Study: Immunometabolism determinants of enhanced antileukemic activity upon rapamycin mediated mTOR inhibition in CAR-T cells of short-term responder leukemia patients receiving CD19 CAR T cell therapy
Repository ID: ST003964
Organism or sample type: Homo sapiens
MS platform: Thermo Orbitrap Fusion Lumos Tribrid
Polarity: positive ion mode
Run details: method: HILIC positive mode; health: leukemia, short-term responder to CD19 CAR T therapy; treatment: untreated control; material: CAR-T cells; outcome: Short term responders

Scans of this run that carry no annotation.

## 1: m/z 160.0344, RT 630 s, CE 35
41.2639:15 48.5926:13 50.7253:35 53.7400:12 79.3657:13 80.4263:12 88.6198:12 94.0000:15 94.3560:12 117.5190:11 132.5551:13 147.3368:13 160.0341:100

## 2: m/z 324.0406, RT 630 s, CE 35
104.9922:2 160.0343:100

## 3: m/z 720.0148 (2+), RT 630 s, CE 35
104.9922:25 186.9953:58 187.9986:3 228.9836:3 268.9984:100 270.0016:7 351.0013:7 433.0044:36 434.0077:4 515.0071:31 516.0106:5 597.0104:7 679.0129:5

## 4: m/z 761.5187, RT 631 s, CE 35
104.9922:70 186.9953:80 187.9986:4 268.9984:100 270.0017:7 351.0012:9 433.0042:42 434.0076:6 515.0067:15 516.0103:3

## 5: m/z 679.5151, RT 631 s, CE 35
104.9921:67 186.9952:78 268.9982:100 270.0015:3 351.0009:11 433.0038:38 515.0064:7

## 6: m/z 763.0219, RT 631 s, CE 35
104.9921:95 105.9955:9 106.9964:6 155.9606:2 186.9952:100 187.9986:18 188.9997:14 268.9983:95 270.0018:30 271.0029:29 292.8038:2 351.0015:7 353.0060:4 400.2269:3 420.7674:2 433.0046:28 434.0073:19 435.0092:31 515.0076:8 516.0107:4 517.0118:14 686.2158:3

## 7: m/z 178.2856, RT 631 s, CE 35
44.3068:25 47.6430:25 49.0312:24 49.9356:23 50.7249:74 50.7262:36 62.7147:27 89.3257:28 89.7646:28 99.7187:30 102.4515:31 112.9212:29 113.2856:26 120.3548:25 132.7789:28 152.2954:29 178.2862:100

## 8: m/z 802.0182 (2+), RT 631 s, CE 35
104.9922:20 186.9953:55 187.9986:3 228.9837:2 268.9988:100 270.0018:9 351.0016:8 433.0047:37 434.0081:6 515.0076:35 516.0110:6 597.0110:10 598.0144:2 679.0136:9 680.0170:2 761.0165:4 843.0192:3

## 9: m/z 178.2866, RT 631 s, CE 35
85.0664:74 92.0309:78 104.9607:72 107.0667:95 150.1761:100

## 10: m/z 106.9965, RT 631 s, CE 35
48.9661:93 77.0776:100 79.0839:100 89.9678:94

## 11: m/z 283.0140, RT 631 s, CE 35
104.1330:6 104.9921:100 118.9711:5 119.0077:64 136.9174:5 160.0341:29 231.1525:4 237.1924:5 245.8479:4

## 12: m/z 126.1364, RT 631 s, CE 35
44.0494:100 46.0197:9 55.0086:9 61.0917:17 62.0885:62 65.0866:11 66.0922:9 108.0113:21

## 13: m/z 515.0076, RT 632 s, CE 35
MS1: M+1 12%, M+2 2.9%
104.9922:86 186.9953:75 268.9984:100 270.0017:3 351.0013:2

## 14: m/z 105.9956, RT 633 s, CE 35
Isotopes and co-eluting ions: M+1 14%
47.1791:34 48.7570:30 50.7254:100 50.9943:28 58.2563:28 66.2525:27 67.4252:32 68.1150:28 68.1224:30 77.6558:27 91.2398:28

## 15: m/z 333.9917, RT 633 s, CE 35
169.9857:100 170.1002:14 251.9888:3

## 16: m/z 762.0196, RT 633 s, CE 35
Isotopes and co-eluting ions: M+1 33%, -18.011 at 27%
104.9922:80 105.9955:8 186.9953:90 187.9987:18 268.9983:100 270.0016:38 271.0031:3 351.0012:7 352.0045:5 433.0040:33 434.0076:31 435.0090:4 515.0065:11 516.0102:13

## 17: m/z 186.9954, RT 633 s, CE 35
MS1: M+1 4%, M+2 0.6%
104.9920:100

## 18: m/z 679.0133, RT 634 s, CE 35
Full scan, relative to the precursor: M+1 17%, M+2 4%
104.9922:69 186.9953:85 268.9984:100 351.0012:12 433.0042:42 515.0069:5

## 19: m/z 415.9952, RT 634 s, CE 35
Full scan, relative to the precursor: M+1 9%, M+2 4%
169.9857:100 170.1002:6 251.9887:17 333.9916:5

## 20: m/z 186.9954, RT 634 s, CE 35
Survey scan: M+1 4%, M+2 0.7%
47.0710:34 81.8802:35 104.9922:100 105.9955:98

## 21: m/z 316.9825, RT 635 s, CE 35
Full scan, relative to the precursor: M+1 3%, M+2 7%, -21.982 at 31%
169.9857:100 170.1002:2

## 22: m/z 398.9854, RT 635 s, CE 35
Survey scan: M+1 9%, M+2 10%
169.9857:100 170.1003:3 316.9823:13

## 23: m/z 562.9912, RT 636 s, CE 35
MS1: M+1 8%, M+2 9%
169.9856:100 170.1001:3 251.9887:5 316.9821:48 333.9915:4 398.9847:26

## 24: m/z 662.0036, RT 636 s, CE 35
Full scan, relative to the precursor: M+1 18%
104.9922:4 169.9857:100 170.1003:7 186.9953:3 251.9888:32 268.9982:3 333.9918:57 334.1064:3 415.9948:8 497.9973:5

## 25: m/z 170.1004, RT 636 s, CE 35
111.0914:100 128.9531:85 170.1003:86

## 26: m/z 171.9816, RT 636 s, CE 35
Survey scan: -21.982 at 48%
40.0328:69 44.1578:67 49.4123:80 86.2331:77 95.3133:68 115.0104:68 116.4702:66 140.6672:92 149.5949:88 149.6057:94 149.6182:96 149.6299:100 155.1631:72

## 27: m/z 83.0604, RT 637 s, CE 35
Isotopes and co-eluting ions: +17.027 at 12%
42.0337:100

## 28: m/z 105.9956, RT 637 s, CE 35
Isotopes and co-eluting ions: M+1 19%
44.0493:68 45.0334:44 65.0280:36 70.0649:67 88.0754:100

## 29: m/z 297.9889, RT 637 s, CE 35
62.9816:13 133.9822:100 135.0025:3 155.9642:5

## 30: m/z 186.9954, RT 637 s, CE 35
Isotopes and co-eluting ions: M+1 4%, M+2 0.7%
106.9961:44 109.9223:49 148.0036:100

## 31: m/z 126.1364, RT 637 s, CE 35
44.0493:100 108.0110:19

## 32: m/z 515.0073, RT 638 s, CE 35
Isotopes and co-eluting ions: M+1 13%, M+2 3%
104.9922:92 186.9952:76 268.9983:100 270.0015:3 351.0009:2

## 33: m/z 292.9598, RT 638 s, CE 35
62.9816:4 128.9533:100 169.9855:20 170.1000:4

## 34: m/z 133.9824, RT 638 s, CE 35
50.2158:11 58.0173:10 62.9816:100 63.1258:11 65.1794:12 97.8668:13 107.2127:14 111.7383:11 119.3534:11 120.6292:13

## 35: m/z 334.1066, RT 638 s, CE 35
104.9921:3 128.9533:8 169.9857:100 170.1002:46 251.9891:4

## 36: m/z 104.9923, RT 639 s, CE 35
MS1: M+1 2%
47.5076:8 48.7894:8 50.7249:19 50.7266:10 57.8731:10 59.6508:9 64.0156:100 86.2808:9

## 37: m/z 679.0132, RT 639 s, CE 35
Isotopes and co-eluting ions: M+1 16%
104.9922:68 186.9953:80 268.9985:100 351.0014:12 433.0044:42 515.0068:5

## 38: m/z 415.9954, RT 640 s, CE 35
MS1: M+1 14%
68.0137:2 104.9921:10 119.0858:2 128.9531:3 169.9857:98 170.1003:100 170.9643:3 251.9889:18 252.1034:4 333.9920:5 334.1067:7

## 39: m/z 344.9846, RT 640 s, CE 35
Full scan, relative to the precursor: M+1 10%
96.0827:3 104.9921:100 110.0689:3 128.9868:3 180.9779:5 237.2897:3 248.8123:3 262.9814:35 271.0803:3 328.8412:3

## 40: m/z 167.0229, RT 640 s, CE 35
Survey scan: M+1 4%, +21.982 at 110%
44.0494:41 62.9816:100 104.0574:5 108.0111:12 121.0839:16 126.0217:46 126.1362:5 167.0227:7
